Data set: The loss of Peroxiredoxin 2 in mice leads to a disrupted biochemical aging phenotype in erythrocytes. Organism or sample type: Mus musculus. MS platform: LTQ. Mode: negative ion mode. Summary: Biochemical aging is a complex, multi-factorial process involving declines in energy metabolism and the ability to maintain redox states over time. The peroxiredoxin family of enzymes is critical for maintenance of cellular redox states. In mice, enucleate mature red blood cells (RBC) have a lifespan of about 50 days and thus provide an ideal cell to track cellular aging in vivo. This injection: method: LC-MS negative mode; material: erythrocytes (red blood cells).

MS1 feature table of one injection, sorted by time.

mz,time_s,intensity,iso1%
433.8,293,2.1e3,-
415.3,293,1.9e3,-
428.9,293,1.7e3,-
404.5,293,1.7e3,-
373.0,293,4.7e3,-
418.4,293,4.5e3,-
268.4,293,2.8e3,-
366.8,293,1.6e3,-
365.2,293,2.5e3,-
307.2,293,2.3e3,-
389.1,293,2.3e3,-
355.3,293,2.2e3,-
359.1,293,2.1e3,-
348.1,293,1.9e3,-
517.5,293,1.9e3,-
206.2,294,3.5e3,-
395.3,294,2.2e3,-
387.6,294,1.9e3,-
260.1,294,1.8e3,-
575.0,294,1.7e3,-
530.3,294,1.5e3,-
228.4,294,1.2e4,-
325.2,294,7.4e3,-
399.0,294,5.4e3,-
333.6,294,5.3e3,-
422.4,294,3.0e3,-
412.8,294,2.8e3,-
502.0,294,2.6e3,-
630.1,294,2.3e3,-
503.0,294,2.1e3,-
488.4,294,2.1e3,-
622.5,294,1.9e3,-
310.3,294,1.8e3,-
612.8,294,1.7e3,-
385.8,294,1.7e3,-
680.2,294,1.6e3,-
832.0,294,1.6e3,-
326.3,295,1.1e4,-
144.3,295,1.1e4,-
210.0,295,7.2e3,-
402.1,295,6.3e3,-
542.0,295,6.3e3,39
286.6,295,5.4e3,-
324.1,295,5.1e3,-
355.5,295,4.7e3,-
560.5,295,4.5e3,-
220.1,295,4.4e3,-
321.3,295,4.2e3,-
705.8,295,4.2e3,-
476.7,295,4.0e3,-
478.3,295,3.9e3,-
425.5,295,3.6e3,-
393.1,295,3.3e3,-
469.1,295,3.2e3,-
555.3,295,3.2e3,-
470.2,295,2.2e3,-
424.4,295,2.2e3,-
396.7,295,1.9e3,-
368.1,295,1.8e3,-
693.5,295,1.5e3,-
406.5,295,8.4e3,-
378.8,295,7.8e3,-
870.3,295,7.4e3,-
471.8,295,6.9e3,-
400.9,295,6.5e3,-
354.8,295,5.3e3,-
203.0,295,4.8e3,-
445.2,295,3.9e3,-
248.4,295,3.7e3,-
468.4,295,2.9e3,-
647.0,295,2.7e3,-
466.5,295,2.6e3,-
473.4,295,2.6e3,-
408.4,295,2.6e3,-
682.2,295,2.5e3,-
549.7,295,2.4e3,-
347.3,295,2.2e3,-
405.0,295,2.2e3,-
349.1,295,2.1e3,-
565.0,295,2.1e3,-
806.0,295,1.9e3,-
736.6,295,1.5e3,-
526.2,295,1.5e3,-
252.0,295,1.2e4,-
207.0,295,8.2e3,-
242.2,295,7.7e3,-
372.6,295,7.2e3,-
265.3,295,6.8e3,-
302.3,295,6.7e3,-
389.9,295,3.3e3,-
509.6,295,3.1e3,-
288.1,295,3.1e3,-
369.1,295,3.1e3,-
581.5,295,3.1e3,-
443.1,295,2.9e3,-
546.4,295,2.8e3,-
430.9,295,2.4e3,-
713.3,295,2.3e3,-
540.4,295,2.2e3,-
730.9,295,2.1e3,-
427.6,295,2.0e3,-
450.7,295,1.9e3,-
583.0,295,1.9e3,-
598.7,295,1.7e3,-
571.9,295,1.7e3,-
873.1,295,1.6e3,-
823.6,295,1.6e3,-
770.4,295,1.5e3,-
266.4,296,1.0e4,-
398.5,296,8.6e3,-
249.2,296,7.9e3,-
484.6,296,5.7e3,-
287.1,296,5.4e3,-
818.4,296,4.2e3,-
315.6,296,4.0e3,-
502.4,296,3.3e3,-
314.2,296,3.3e3,-
508.3,296,3.1e3,-
636.5,296,3.0e3,-
274.2,296,2.9e3,-
409.1,296,2.6e3,-
509.1,296,2.6e3,-
496.8,296,2.5e3,-
832.6,296,2.5e3,-
687.6,296,2.4e3,-
536.4,296,2.3e3,-
648.2,296,2.2e3,-
808.1,296,2.0e3,-
444.6,296,1.9e3,-
421.1,296,1.5e3,-
376.3,296,1.4e4,29
418.0,296,4.7e3,-
447.2,296,3.5e3,-
396.2,296,3.4e3,-
434.4,296,3.4e3,-
394.7,296,2.8e3,-
435.6,296,2.4e3,-
534.2,296,2.0e3,-
481.3,297,4.5e3,-
322.9,297,3.8e3,-
363.1,297,3.1e3,-
426.8,297,2.2e3,-
628.8,297,1.5e3,-
285.3,297,7.7e3,-
194.2,297,4.3e3,-
464.6,297,2.5e3,-
409.9,297,2.3e3,-
822.1,297,2.2e3,-
388.9,297,1.9e3,-
254.6,298,1.5e4,-
311.2,298,1.4e4,-
360.2,298,1.1e4,-
356.2,298,5.0e3,-
359.3,298,4.3e3,-
358.2,298,4.2e3,-
452.5,298,2.4e3,-
593.3,298,1.6e3,-
268.3,298,3.7e3,-
310.5,298,3.0e3,-
485.4,298,2.1e3,-
322.5,298,2.0e3,-
250.2,298,8.4e3,-
480.2,298,3.7e3,-
390.8,298,2.4e3,-
500.6,298,2.2e3,41
393.9,298,2.2e3,-
629.6,298,1.8e3,-
323.6,298,1.6e3,-
399.3,299,4.3e3,-
456.3,299,3.9e3,-
831.5,299,3.2e3,-
432.4,299,2.8e3,-
386.8,299,2.8e3,-
480.9,299,2.0e3,-
348.5,299,1.9e3,-
402.5,299,1.8e3,-
557.9,299,1.7e3,-
379.0,299,3.8e3,-
424.9,299,3.0e3,-
380.3,299,2.7e3,-
451.3,299,2.6e3,-
371.7,299,2.6e3,-
833.2,299,1.9e3,-
423.5,299,1.8e3,-
597.0,299,1.6e3,-
446.0,300,2.6e3,-
273.9,300,2.3e3,-
467.0,300,2.3e3,-
526.2,300,2.2e3,-
463.7,300,2.0e3,-
596.1,300,1.9e3,-
260.5,300,1.8e3,-
382.1,300,1.8e3,-
477.5,300,1.5e3,-
449.3,300,1.0e4,-
817.8,300,6.0e3,-
403.9,300,3.2e3,-
397.6,300,3.0e3,-
433.2,300,2.3e3,-
405.3,300,1.9e3,-
